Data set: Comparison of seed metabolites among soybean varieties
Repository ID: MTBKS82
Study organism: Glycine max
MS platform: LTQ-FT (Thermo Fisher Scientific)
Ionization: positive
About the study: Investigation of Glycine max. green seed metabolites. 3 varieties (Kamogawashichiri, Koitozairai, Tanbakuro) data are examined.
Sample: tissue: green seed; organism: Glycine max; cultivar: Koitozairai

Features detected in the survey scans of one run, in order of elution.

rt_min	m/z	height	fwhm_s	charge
0.29	405.448	1.0e3	56	-
0.29	405.203	9.9e2	34	-
0.33	236.184	2.1e3	21	-
0.37	224.186	1.9e3	18	-
0.37	607.265	1.1e3	37	-
0.42	1119.695	2.4e3	76	-
0.42	381.036	1.5e3	70	-
0.42	812.417	1.0e3	16	-
0.42	266.223	8.5e2	29	-
0.42	266.227	8.3e2	31	-
0.46	469.354	2.3e3	75	-
0.46	540.613	1.9e3	34	-
0.46	1124.707	1.1e3	18	-
0.46	1103.753	9.0e2	62	-
0.50	811.329	8.8e2	40	-
0.50	610.247	7.8e2	73	-
0.63	1123.704	1.3e3	46	-
0.67	378.016	1.9e3	34	-
0.67	609.320	8.8e2	13	-
0.67	625.303	8.2e2	24	-
0.67	559.353	8.1e2	49	-
0.72	376.032	1.6e3	89	1
0.76	1124.702	9.1e2	19	-
0.81	266.233	2.7e3	61	-
0.81	198.185	1.7e3	24	-
0.81	1102.830	7.9e2	35	-
0.81	391.296	7.8e2	29	-
0.90	379.039	2.4e3	92	-
0.90	378.029	1.2e3	72	-
0.90	224.186	1.2e3	24	-
0.94	1118.853	9.8e2	30	-
0.99	376.019	1.8e3	22	-
0.99	625.249	7.8e2	54	-
0.99	392.287	7.3e2	103	-
1.04	551.357	8.7e2	28	-
1.13	1118.773	2.6e3	75	-
1.13	266.234	1.4e3	25	-
1.13	382.029	1.0e3	82	-
1.13	470.358	7.6e2	61	-
1.17	198.185	9.3e2	54	-
1.17	267.236	8.8e2	14	-
1.22	609.268	1.5e3	93	-
1.31	1119.778	1.3e3	45	-
1.41	376.019	1.5e3	28	-
1.41	436.343	8.2e2	47	-
1.55	810.393	1.0e3	23	-
1.64	378.016	1.3e3	17	-
1.74	540.612	1.5e3	27	-
1.89	380.032	5.3e3	60	-
1.94	376.019	1.2e3	27	-
2.04	378.016	1.2e3	30	-
2.19	1119.777	8.6e2	15	-
2.24	608.274	8.5e2	113	-
2.24	611.288	7.3e2	78	-
2.39	376.019	1.1e3	18	-
2.43	1102.537	7.5e2	64	-
2.49	235.180	6.3e3	67	1
2.58	198.185	8.0e2	52	-
2.64	378.016	1.1e3	43	-
2.69	249.207	1.3e3	21	-
3.09	380.032	4.7e3	79	-
3.09	810.394	9.2e2	21	-
3.09	1148.763	7.3e2	91	-
3.30	378.016	1.4e3	21	-
3.40	609.268	1.2e3	36	1
3.45	551.352	2.0e3	140	1
3.50	609.266	1.2e3	119	1
3.50	266.232	8.7e2	100	-
3.55	378.016	1.1e3	18	-
3.60	1119.777	8.9e2	43	1
3.65	810.395	1.2e3	43	-
3.65	198.185	9.1e2	43	-
3.80	551.853	1.6e3	18	-
3.80	608.274	8.4e2	70	-
3.91	405.197	7.8e2	64	-
3.96	811.920	1.9e3	82	-
3.96	324.207	8.3e2	52	-
4.01	611.287	7.3e2	88	-
4.16	810.896	9.1e2	36	-
4.21	436.343	1.1e3	157	-
4.26	235.181	5.0e3	12	-
4.26	540.947	1.2e3	112	-
4.26	235.184	9.5e2	82	-
4.36	266.233	7.9e2	48	-
4.51	378.016	1.3e3	60	-
4.56	541.281	8.8e2	15	-
4.56	198.185	7.6e2	45	-
4.61	551.854	1.5e3	45	-
4.61	469.354	1.4e3	33	-
4.61	810.898	1.1e3	15	-
4.61	1119.693	1.1e3	39	-
4.80	562.349	2.1e3	17	-
4.84	265.009	2.7e3	22	-
4.84	562.860	1.4e3	9	-
4.87	192.063	6.3e3	16	-
4.90	267.014	3.7e3	14	-
4.90	192.059	2.7e3	22	-
4.93	241.999	4.7e3	18	-
4.93	563.340	4.1e3	15	-
4.93	609.268	2.0e3	72	-
